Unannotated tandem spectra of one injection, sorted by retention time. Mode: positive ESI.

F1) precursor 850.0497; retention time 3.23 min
148.1135 (15), 151.0780 (16), 173.1001 (13), 177.0596 (18), 317.2459 (15), 407.0092 (14), 446.2769 (23), 482.9729 (16), 508.2907 (15), 523.6723 (16), 673.2438 (14), 789.7646 (18), 808.0047 (100), 809.0081 (19)

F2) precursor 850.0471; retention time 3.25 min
171.1385 (10), 173.9906 (12), 187.1113 (10), 301.1334 (12), 348.9753 (12), 361.2156 (11), 373.1776 (10), 471.9596 (14), 503.0194 (10), 517.1646 (10), 543.9623 (13), 646.8116 (11), 808.0052 (100), 809.0045 (10)

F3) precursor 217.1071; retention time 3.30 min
117.0294 (5), 187.0938 (7), 192.9485 (8), 199.0962 (11), 214.0259 (9), 217.1055 (100)

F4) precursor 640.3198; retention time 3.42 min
90.9607 (8), 93.0732 (9), 109.0656 (8), 147.1211 (7), 207.1369 (21), 281.1737 (100), 282.1837 (11), 299.1867 (11), 331.0807 (14), 331.1143 (9), 460.8464 (11), 483.2207 (10), 552.5502 (8), 637.1587 (9)

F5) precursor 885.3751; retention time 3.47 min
121.0766 (7), 146.0634 (9), 217.1381 (12), 238.1193 (7), 260.0982 (13), 261.1204 (11), 329.1435 (8), 330.1443 (12), 377.1646 (8), 394.9309 (10), 414.1823 (7), 551.3674 (8), 867.3276 (9), 885.3721 (100)

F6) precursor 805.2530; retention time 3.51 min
149.0591 (11), 153.0166 (20), 153.0566 (21), 179.0378 (42), 195.0659 (21), 230.7597 (9), 423.0351 (10), 495.1189 (20), 497.1433 (100), 498.1487 (34), 499.1515 (10), 563.1465 (11), 607.1714 (13), 641.1804 (11)

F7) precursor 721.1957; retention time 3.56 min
149.0280 (8), 153.0531 (9), 175.0374 (21), 207.0645 (100), 213.0927 (11), 257.1580 (10), 261.0995 (9), 277.2531 (9), 293.9427 (9), 317.0589 (12), 351.1184 (8), 380.1756 (11), 421.0347 (8), 489.0171 (9)

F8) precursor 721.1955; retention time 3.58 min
147.0502 (14), 175.0424 (25), 180.1158 (14), 207.0622 (100), 218.1138 (12), 303.1107 (11), 315.0529 (14), 356.2760 (15), 357.8858 (11), 464.2807 (12), 503.0384 (12), 543.3098 (13), 599.0529 (12), 641.0906 (11)

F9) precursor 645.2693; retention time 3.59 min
184.9449 (12), 187.1042 (14), 188.1051 (12), 206.0883 (13), 251.1279 (12), 257.1114 (15), 453.1535 (13), 461.2495 (14), 484.2160 (19), 515.1855 (14), 551.5419 (16), 601.2706 (14), 604.3079 (14), 645.2765 (100)

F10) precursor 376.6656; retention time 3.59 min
236.1409 (10), 237.0345 (15), 249.1355 (10), 255.1259 (16), 257.9256 (10), 297.1143 (10), 340.6565 (40), 341.6591 (23), 346.1588 (22), 353.1254 (10), 354.6570 (11), 354.6831 (17), 359.2244 (13), 376.6676 (100)

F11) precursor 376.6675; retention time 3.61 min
165.0839 (7), 185.0778 (7), 229.1163 (8), 246.0863 (10), 292.9339 (8), 299.1401 (7), 316.2180 (7), 321.1566 (7), 341.6671 (9), 354.6541 (22), 355.1618 (10), 362.3038 (9), 363.1496 (8), 376.6704 (100)

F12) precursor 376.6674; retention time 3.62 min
119.0730 (6), 195.0341 (7), 211.0623 (6), 237.0946 (7), 254.1210 (12), 272.1170 (8), 306.1255 (7), 331.6628 (6), 340.6510 (6), 343.0975 (6), 354.6611 (34), 355.1570 (19), 362.6771 (7), 376.6700 (100)

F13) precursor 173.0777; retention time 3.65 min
90.9065 (6), 125.9638 (4), 127.0823 (10), 148.0759 (11), 149.9402 (8), 149.9988 (7), 150.0153 (15), 161.0470 (10), 173.0797 (100)

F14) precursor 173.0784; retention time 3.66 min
122.0198 (9), 149.9367 (5), 150.0606 (12), 162.9861 (13), 173.0788 (100)

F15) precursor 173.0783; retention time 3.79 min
128.9535 (7), 143.9949 (5), 147.0930 (10), 149.9379 (6), 150.0126 (11), 167.9432 (6), 170.9962 (5), 173.0787 (100)

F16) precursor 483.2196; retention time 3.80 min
77.0390 (12), 93.0709 (11), 124.9753 (9), 135.0824 (10), 148.0462 (9), 191.0211 (9), 239.1483 (8), 242.0517 (8), 287.0991 (8), 312.9790 (11), 328.0224 (7), 380.0131 (9), 441.1887 (8), 483.2145 (100)

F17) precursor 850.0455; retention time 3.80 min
299.9272 (21), 329.0529 (12), 334.0085 (16), 412.2438 (12), 524.9101 (12), 582.7936 (14), 636.2039 (14), 679.6160 (13), 772.0959 (15), 807.9532 (18), 808.0018 (100), 808.0640 (22), 808.7664 (16), 850.0393 (29)

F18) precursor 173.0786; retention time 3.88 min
84.9600 (5), 122.0211 (10), 132.0036 (7), 150.0107 (17), 166.9913 (10), 173.0784 (100)

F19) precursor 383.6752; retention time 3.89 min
150.0575 (6), 193.9863 (9), 195.0841 (7), 234.0802 (7), 236.0228 (6), 298.1424 (7), 314.1347 (7), 323.0861 (6), 340.6718 (8), 349.1657 (6), 373.6880 (6), 374.6783 (13), 375.1813 (12), 383.6753 (100)

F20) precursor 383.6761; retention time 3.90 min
196.0846 (2), 229.0685 (2), 231.0443 (2), 298.1416 (2), 313.1349 (2), 323.1252 (2), 361.0189 (2), 361.9309 (2), 362.1819 (2), 369.1704 (4), 374.6774 (4), 375.1708 (5), 375.6595 (2), 383.6759 (100)

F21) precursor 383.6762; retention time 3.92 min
165.0656 (3), 174.0642 (3), 239.1259 (3), 298.1244 (3), 304.1274 (3), 306.1549 (3), 312.0673 (3), 326.1596 (5), 337.0017 (3), 361.1711 (4), 369.6805 (6), 374.6694 (19), 375.6627 (3), 383.6754 (100)

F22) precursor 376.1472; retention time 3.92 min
157.0721 (7), 168.0577 (10), 170.0651 (8), 179.1079 (5), 219.0147 (5), 227.1240 (6), 241.1156 (6), 270.9805 (5), 275.0858 (6), 307.3186 (8), 310.0872 (5), 349.1809 (7), 374.1658 (7), 376.1474 (100)

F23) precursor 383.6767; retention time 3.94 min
99.0806 (6), 131.0014 (9), 164.9839 (7), 203.0537 (9), 215.0996 (7), 217.0995 (8), 222.1079 (9), 227.1331 (7), 307.0175 (8), 326.1364 (8), 345.9976 (7), 363.1762 (8), 374.6715 (21), 383.6757 (100)

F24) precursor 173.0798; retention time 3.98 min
107.9470 (5), 122.0195 (5), 123.0093 (6), 135.0345 (8), 135.0755 (4), 147.0358 (8), 150.0121 (17), 155.1116 (11), 158.0599 (9), 167.0208 (6), 173.0789 (100)

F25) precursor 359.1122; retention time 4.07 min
123.1199 (6), 143.0947 (12), 162.0661 (14), 195.0628 (8), 199.0779 (6), 212.0817 (10), 284.9406 (7), 298.0434 (7), 298.0810 (23), 326.0788 (19), 326.1201 (7), 344.0860 (6), 344.1170 (12), 359.1163 (100)

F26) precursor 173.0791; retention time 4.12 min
75.0452 (7), 130.9682 (5), 143.9985 (11), 155.0019 (8), 173.0783 (100)

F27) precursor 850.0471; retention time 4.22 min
398.8598 (6), 431.9416 (6), 456.1828 (8), 470.5044 (7), 473.1301 (6), 495.9495 (8), 561.9814 (6), 675.9557 (7), 696.0219 (6), 757.1183 (12), 787.2307 (6), 808.0040 (100), 809.0103 (15), 850.0510 (11)

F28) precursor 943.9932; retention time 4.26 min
135.0031 (10), 223.1174 (14), 238.8598 (11), 242.8752 (10), 258.2376 (11), 368.9640 (16), 487.1726 (12), 501.9509 (13), 585.8258 (10), 684.9850 (14), 751.2844 (11), 769.1209 (12), 781.7332 (10), 943.9912 (100)

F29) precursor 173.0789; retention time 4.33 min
109.0883 (7), 132.0022 (6), 150.0152 (4), 150.0322 (7), 160.9918 (7), 173.0796 (100)

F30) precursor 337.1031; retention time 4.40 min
148.8557 (7), 151.0066 (7), 194.9411 (7), 223.0027 (7), 244.9880 (6), 249.0311 (7), 263.0061 (7), 275.0515 (9), 278.8907 (8), 291.0445 (8), 294.9295 (9), 303.2201 (11), 325.1801 (8), 337.1058 (100)

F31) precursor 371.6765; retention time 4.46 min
187.0821 (7), 202.9640 (11), 228.0688 (7), 233.1435 (10), 235.1083 (10), 258.0524 (9), 262.1377 (8), 278.1448 (10), 296.1346 (8), 336.1658 (8), 340.6512 (31), 349.6611 (21), 357.6834 (11), 371.6736 (100)

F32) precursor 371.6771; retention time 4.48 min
117.0589 (7), 228.0959 (10), 254.1089 (8), 268.0958 (9), 268.1227 (8), 280.1110 (8), 285.1363 (10), 296.1445 (8), 299.1558 (8), 327.1608 (9), 328.1526 (8), 343.1635 (8), 349.6545 (8), 371.6760 (100)

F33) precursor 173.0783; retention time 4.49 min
93.0213 (6), 113.0595 (4), 113.9636 (4), 121.9632 (4), 132.9579 (4), 135.0519 (6), 149.0129 (4), 150.0163 (13), 155.1068 (5), 157.0863 (4), 162.0353 (8), 173.0787 (100)

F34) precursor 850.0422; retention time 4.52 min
133.0713 (16), 161.0349 (13), 248.8845 (16), 248.9217 (15), 266.9261 (23), 395.1066 (15), 411.9445 (15), 449.9556 (14), 563.9569 (18), 577.7759 (18), 783.6140 (15), 806.9792 (13), 807.9926 (100), 809.0103 (33)

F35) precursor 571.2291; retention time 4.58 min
85.0250 (3), 117.0699 (9), 127.0424 (4), 131.0880 (3), 147.0556 (6), 157.1080 (2), 159.1184 (24), 160.1345 (3), 177.1261 (4), 323.1779 (27), 324.1765 (3), 389.1563 (2), 526.5064 (10), 571.2296 (100)

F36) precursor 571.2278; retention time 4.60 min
117.0694 (11), 118.0750 (3), 127.0438 (4), 131.0838 (5), 159.1161 (21), 160.1171 (3), 177.1280 (5), 267.1412 (3), 323.1766 (24), 324.1804 (6), 526.5122 (5), 526.9960 (3), 569.3030 (8), 571.2291 (100)

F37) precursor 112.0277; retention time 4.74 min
80.9962 (10), 81.0099 (9), 92.8820 (9), 92.9987 (11), 93.0217 (49), 99.0213 (30), 100.0107 (14), 107.9590 (7), 109.0279 (9), 112.0277 (100)

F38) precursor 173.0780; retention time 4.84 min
88.0192 (7), 131.9296 (14), 148.9786 (7), 149.0001 (7), 150.0133 (17), 155.0708 (11), 173.0794 (100)

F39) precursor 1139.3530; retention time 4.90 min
153.9514 (7), 355.1430 (7), 361.8164 (8), 395.1090 (100), 395.4876 (8), 396.1125 (25), 444.0727 (8), 573.2732 (14), 767.2271 (24), 979.0668 (8), 1030.7543 (8), 1093.8514 (8), 1106.2461 (12), 1137.3450 (8)

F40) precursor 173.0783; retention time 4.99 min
132.0040 (11), 142.9576 (9), 150.0179 (12), 157.9949 (8), 167.0199 (11), 173.0791 (100)

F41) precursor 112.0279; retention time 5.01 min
89.0004 (12), 93.0204 (29), 96.0079 (4), 97.0178 (8), 99.0201 (28), 102.0263 (21), 112.0270 (100)

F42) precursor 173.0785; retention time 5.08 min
132.0016 (9), 146.8265 (6), 148.9790 (19), 150.0182 (30), 159.0671 (11), 162.0071 (9), 173.0775 (100)

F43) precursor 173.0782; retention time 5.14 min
84.0152 (15), 132.8855 (14), 150.0095 (5), 171.0666 (9), 173.0802 (100)

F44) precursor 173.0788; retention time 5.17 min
125.9821 (5), 131.0342 (7), 149.9407 (5), 150.0150 (23), 154.1586 (6), 173.0773 (100)

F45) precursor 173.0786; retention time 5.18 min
101.0568 (6), 102.9710 (6), 125.9821 (7), 131.9297 (6), 146.9336 (5), 149.9424 (5), 150.0168 (10), 151.9373 (8), 152.0604 (13), 154.9749 (6), 161.0826 (8), 161.9901 (10), 169.9560 (11), 173.0795 (100)

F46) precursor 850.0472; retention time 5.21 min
147.0682 (10), 175.9877 (9), 182.0819 (9), 265.9188 (9), 475.9557 (9), 539.2372 (11), 563.9682 (13), 603.6208 (9), 742.8270 (10), 799.3564 (10), 807.9975 (100), 808.9950 (23), 810.0156 (11), 840.4304 (9)

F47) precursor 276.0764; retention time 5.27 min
131.0031 (13), 151.0062 (7), 173.0854 (12), 178.9829 (17), 188.1317 (9), 195.0145 (8), 213.9377 (11), 215.0211 (12), 237.9961 (10), 239.9168 (7), 252.0508 (9), 254.0132 (6), 268.9490 (7), 274.2762 (100)

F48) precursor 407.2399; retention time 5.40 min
118.0834 (6), 229.0710 (7), 288.0465 (5), 294.7409 (5), 317.0359 (7), 335.1088 (11), 348.0279 (6), 368.9839 (9), 374.9273 (5), 380.3593 (7), 388.9847 (10), 394.9299 (7), 405.2530 (13), 407.2376 (100)

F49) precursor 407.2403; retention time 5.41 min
224.9903 (11), 236.0258 (6), 250.0002 (9), 268.9564 (7), 269.1915 (11), 298.9549 (8), 300.1528 (8), 304.8547 (7), 315.9058 (9), 338.9892 (7), 345.1601 (8), 405.2231 (21), 405.2643 (14), 407.2363 (100)

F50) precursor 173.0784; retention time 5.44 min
86.0537 (7), 134.0233 (9), 153.9551 (5), 160.9892 (8), 162.0185 (11), 171.0228 (8), 173.0773 (100)

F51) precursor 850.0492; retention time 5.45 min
115.0345 (10), 139.0396 (10), 318.6809 (12), 457.0719 (10), 585.3671 (12), 628.3027 (10), 699.8838 (11), 706.5994 (12), 729.3461 (10), 764.6918 (15), 807.3773 (13), 808.0012 (100), 809.0184 (11), 850.0597 (12)

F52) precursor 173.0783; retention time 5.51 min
87.9581 (4), 126.9944 (12), 149.9412 (7), 150.0133 (19), 150.9642 (7), 168.0258 (7), 173.0793 (100)

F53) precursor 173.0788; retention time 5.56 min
125.0982 (7), 149.9377 (6), 150.0152 (12), 163.0101 (3), 173.0796 (100)

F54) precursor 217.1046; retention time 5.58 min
84.9588 (13), 85.0638 (13), 105.0321 (10), 112.0286 (12), 149.0062 (15), 161.0057 (13), 170.9672 (10), 174.0170 (5), 174.9873 (10), 175.0275 (7), 193.1096 (26), 195.0187 (16), 217.1028 (100)

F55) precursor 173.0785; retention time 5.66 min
126.9293 (12), 130.9662 (9), 131.0059 (9), 131.0663 (10), 131.9273 (6), 149.9349 (5), 150.0120 (10), 167.9541 (7), 168.0609 (13), 173.0782 (100)

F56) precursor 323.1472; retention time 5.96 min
220.1509 (6), 225.2236 (4), 232.0397 (8), 233.0368 (6), 254.9935 (5), 263.0388 (6), 312.2106 (9), 323.1461 (100)

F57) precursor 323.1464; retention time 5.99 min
191.0245 (13), 198.9870 (11), 205.0296 (18), 207.0386 (10), 234.9924 (12), 238.0566 (15), 247.0183 (11), 275.2006 (15), 277.0979 (16), 287.0219 (12), 299.1104 (16), 319.1443 (11), 321.1737 (18), 323.1429 (100)

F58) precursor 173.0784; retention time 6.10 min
122.0164 (8), 149.9330 (4), 153.9877 (8), 165.0085 (9), 166.9943 (12), 173.0777 (100)

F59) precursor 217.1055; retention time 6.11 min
112.9905 (9), 149.0153 (12), 153.9491 (9), 159.0437 (8), 167.0213 (11), 177.0113 (7), 189.9921 (10), 195.0245 (9), 200.0200 (15), 215.0552 (10), 217.1052 (100)

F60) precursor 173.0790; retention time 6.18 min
130.9992 (11), 131.9312 (9), 132.9321 (8), 149.0156 (10), 149.9977 (14), 150.0155 (11), 157.0075 (10), 157.1203 (15), 168.0230 (8), 173.0778 (100)

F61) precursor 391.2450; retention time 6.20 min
131.0018 (12), 225.0427 (8), 236.9886 (10), 259.0957 (9), 294.1093 (8), 296.9793 (7), 316.9188 (13), 326.2184 (16), 326.9059 (9), 327.7051 (8), 341.0748 (11), 389.1236 (33), 389.2036 (15), 391.2415 (100)

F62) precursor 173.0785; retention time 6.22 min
131.9281 (9), 144.0045 (10), 150.0146 (29), 150.9346 (8), 150.9608 (7), 153.9630 (12), 157.9498 (6), 158.0063 (11), 158.9041 (4), 159.1896 (4), 160.1919 (5), 173.0803 (100)

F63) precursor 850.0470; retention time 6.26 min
348.8885 (11), 352.1110 (10), 463.1579 (12), 579.8021 (14), 587.1310 (13), 659.2531 (12), 692.9078 (11), 699.4171 (11), 699.8103 (11), 807.9170 (15), 807.9933 (100), 809.0016 (32), 846.5140 (11), 850.0547 (29)

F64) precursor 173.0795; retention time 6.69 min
89.0608 (14), 130.9972 (11), 132.0022 (11), 150.0149 (11), 151.9322 (5), 167.9515 (13), 173.0781 (100)

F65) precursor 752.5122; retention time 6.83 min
89.0613 (30), 135.0859 (12), 227.0955 (12), 261.1354 (14), 333.1720 (13), 387.7792 (12), 421.2228 (12), 449.8479 (13), 563.0101 (17), 614.9543 (14), 708.1088 (15), 735.5090 (22), 737.5402 (16), 752.5156 (100)

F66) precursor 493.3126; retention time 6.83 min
141.0261 (8), 167.0193 (12), 228.0914 (8), 265.0324 (7), 265.2168 (11), 270.9106 (8), 288.9301 (11), 314.8447 (11), 435.4260 (9), 445.2798 (11), 446.3604 (13), 466.8314 (8), 478.3156 (8), 493.3123 (100)

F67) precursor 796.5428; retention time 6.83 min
87.0388 (12), 89.0612 (31), 121.1021 (11), 133.0880 (23), 171.0643 (10), 177.1187 (29), 215.0636 (14), 218.0761 (11), 438.8724 (12), 538.5567 (13), 548.7923 (10), 736.4013 (15), 779.5202 (14), 796.5444 (100)

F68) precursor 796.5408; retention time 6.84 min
87.0462 (25), 89.0589 (100), 133.0840 (79), 134.0916 (42), 177.1130 (60), 198.0210 (27), 233.1884 (54), 265.1669 (27), 278.2286 (30), 409.2954 (24), 585.3909 (25), 592.7797 (24), 640.9155 (28), 779.5056 (42)

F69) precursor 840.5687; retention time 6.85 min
87.0464 (12), 89.0597 (31), 133.0889 (22), 171.0947 (13), 177.1117 (13), 275.2352 (13), 277.2186 (14), 283.1715 (13), 309.1931 (12), 541.3959 (12), 703.9468 (15), 823.5329 (13), 826.5738 (12), 840.5709 (100)

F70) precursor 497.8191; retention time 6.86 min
89.0590 (100), 133.0865 (76), 177.1087 (59), 210.1168 (48), 221.1398 (56), 232.1339 (88), 254.1444 (69), 276.1557 (58), 326.2083 (45), 337.7307 (48), 348.2126 (48), 482.2540 (43), 489.8110 (66), 497.8242 (73)

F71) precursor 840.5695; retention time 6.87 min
89.0572 (25), 133.0873 (29), 178.1132 (22), 233.1855 (12), 239.0539 (14), 279.1573 (13), 299.1927 (13), 321.9504 (13), 323.1776 (13), 340.2108 (13), 511.7469 (21), 805.5427 (14), 823.5502 (18), 840.5741 (100)

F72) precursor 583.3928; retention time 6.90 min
87.0529 (8), 88.0503 (9), 89.0583 (20), 133.0866 (25), 147.0842 (10), 240.1196 (8), 254.1433 (10), 276.1520 (8), 414.2548 (9), 525.3026 (9), 577.3608 (28), 577.8621 (17), 581.3657 (100), 583.3893 (19)

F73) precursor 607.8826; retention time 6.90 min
89.0589 (24), 133.0864 (81), 175.0899 (29), 177.1135 (35), 199.1235 (24), 210.1183 (44), 221.1408 (51), 252.1697 (24), 481.2578 (39), 569.3142 (30), 596.8926 (31), 605.3920 (31), 605.9158 (26), 607.8830 (100)

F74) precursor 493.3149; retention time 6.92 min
90.9811 (8), 180.0071 (8), 188.1038 (7), 207.0533 (7), 218.9825 (7), 254.1458 (12), 312.8887 (8), 313.2656 (7), 316.1279 (8), 317.7029 (8), 374.9572 (7), 422.7465 (8), 476.3041 (8), 493.3140 (100)

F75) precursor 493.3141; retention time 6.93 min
186.0043 (13), 188.1010 (10), 229.0359 (7), 292.9573 (9), 318.2192 (7), 322.9842 (9), 351.9298 (8), 354.8861 (8), 355.8575 (10), 387.2949 (13), 408.8829 (10), 418.9135 (8), 436.8036 (8), 493.3119 (100)

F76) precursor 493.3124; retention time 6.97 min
87.0431 (10), 169.9689 (8), 228.9860 (7), 232.1286 (10), 243.1494 (8), 265.1667 (8), 348.2133 (10), 356.9744 (7), 385.9736 (12), 424.7700 (8), 445.1039 (7), 447.1574 (7), 474.7640 (11), 493.3140 (100)

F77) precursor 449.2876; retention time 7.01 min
84.0387 (5), 89.0636 (6), 196.9186 (4), 224.9757 (5), 243.0136 (6), 267.9933 (7), 281.0625 (6), 351.1205 (5), 354.9332 (4), 359.0389 (5), 378.1807 (4), 387.1609 (5), 439.2444 (5), 449.2881 (100)

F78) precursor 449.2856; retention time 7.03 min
97.0366 (10), 167.0000 (8), 273.1037 (7), 280.0727 (10), 285.0127 (8), 287.1204 (8), 298.0054 (9), 303.0014 (8), 308.9190 (8), 368.1519 (11), 374.1702 (9), 415.9918 (10), 447.0169 (9), 449.2839 (100)

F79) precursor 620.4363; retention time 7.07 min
133.0857 (26), 199.1298 (12), 208.1498 (11), 209.1310 (11), 233.1825 (13), 234.1861 (10), 240.8823 (10), 256.1721 (9), 272.9288 (10), 277.2180 (22), 475.0170 (10), 540.0000 (12), 603.4056 (20), 620.4415 (100)

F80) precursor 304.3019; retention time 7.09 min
91.0509 (16), 113.0605 (9), 115.0332 (9), 149.0100 (9), 179.0162 (12), 182.0765 (13), 198.9983 (9), 225.0079 (11), 234.9375 (11), 262.9422 (10), 270.1128 (11), 271.0764 (11), 281.8976 (12), 304.3045 (100)

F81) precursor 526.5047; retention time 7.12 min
101.0956 (13), 128.9554 (13), 223.9875 (12), 243.1464 (13), 254.1416 (13), 275.1609 (100), 276.1607 (17), 360.9223 (10), 396.4657 (17), 405.3896 (10), 419.1678 (14), 448.8420 (9), 451.1750 (10), 451.2414 (11)

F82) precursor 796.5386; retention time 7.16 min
86.0892 (11), 121.0628 (7), 147.0735 (7), 273.1306 (7), 277.2175 (17), 435.2201 (7), 453.3221 (7), 495.7586 (8), 568.0463 (9), 626.3973 (9), 702.5405 (7), 752.1771 (7), 779.5298 (19), 796.5485 (100)

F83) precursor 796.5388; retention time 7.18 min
133.0815 (10), 136.0824 (8), 147.0835 (6), 148.0757 (9), 149.0944 (6), 191.1064 (6), 232.1070 (11), 478.7508 (7), 484.9994 (6), 536.5727 (10), 628.9965 (6), 676.7346 (6), 704.6588 (7), 796.5347 (100)

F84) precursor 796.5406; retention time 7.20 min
131.0750 (10), 133.0868 (26), 233.1882 (25), 259.2109 (9), 259.9309 (11), 260.1961 (11), 275.2260 (9), 277.2228 (29), 433.8613 (19), 463.2549 (12), 565.3193 (10), 597.7155 (10), 740.6169 (12), 796.5388 (100)

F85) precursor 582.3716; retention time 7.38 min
127.0356 (6), 171.0612 (11), 212.9072 (7), 213.8581 (5), 227.9232 (7), 232.1181 (8), 286.9125 (7), 442.5019 (6), 476.3059 (7), 510.3024 (7), 536.9407 (5), 579.3135 (5), 580.3515 (8), 582.3691 (100)

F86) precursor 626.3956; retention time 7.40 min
121.0687 (7), 136.0779 (6), 155.1033 (8), 262.1185 (6), 325.6951 (6), 347.1774 (8), 392.8794 (5), 424.8833 (6), 466.2337 (7), 468.4814 (5), 554.3077 (9), 623.4420 (8), 624.8554 (7), 626.3987 (100)

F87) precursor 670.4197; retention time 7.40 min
88.0610 (10), 133.0936 (7), 199.1300 (10), 209.0177 (7), 243.1208 (13), 305.0326 (8), 315.2186 (8), 316.9346 (9), 332.9178 (10), 450.8711 (11), 531.3057 (9), 538.7528 (10), 606.0589 (13), 670.4202 (100)

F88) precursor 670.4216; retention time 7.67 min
171.0633 (2), 199.0947 (3), 215.0901 (1), 243.1187 (4), 271.1451 (2), 435.2227 (3), 666.4639 (1), 667.4598 (2), 670.4219 (100)

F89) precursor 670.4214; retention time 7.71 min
171.0612 (3), 199.0908 (1), 215.0851 (1), 243.1179 (1), 271.1530 (1), 277.2249 (1), 331.1706 (4), 332.1788 (2), 419.2274 (2), 435.2271 (1), 597.3287 (4), 667.4706 (2), 670.4210 (100)

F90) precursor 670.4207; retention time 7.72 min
171.0610 (2), 215.0931 (2), 227.1223 (2), 243.1223 (4), 259.1130 (2), 332.1761 (2), 347.1666 (2), 375.1966 (2), 391.1906 (2), 557.2933 (2), 597.3221 (2), 667.4724 (2), 668.4705 (3), 670.4214 (100)

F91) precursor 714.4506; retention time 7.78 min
155.0673 (4), 199.0915 (3), 227.1225 (3), 271.1498 (4), 287.1454 (3), 304.1349 (2), 391.1857 (2), 479.2520 (2), 513.6567 (2), 641.3448 (4), 693.4816 (3), 710.4960 (4), 711.4993 (4), 714.4505 (100)

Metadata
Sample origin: Citrus sinensis
Mass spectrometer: maXis 4G
Study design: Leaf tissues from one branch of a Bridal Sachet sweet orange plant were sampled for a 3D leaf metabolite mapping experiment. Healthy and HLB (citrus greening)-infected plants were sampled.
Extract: ethanol (100%)
Material: leaf
Title: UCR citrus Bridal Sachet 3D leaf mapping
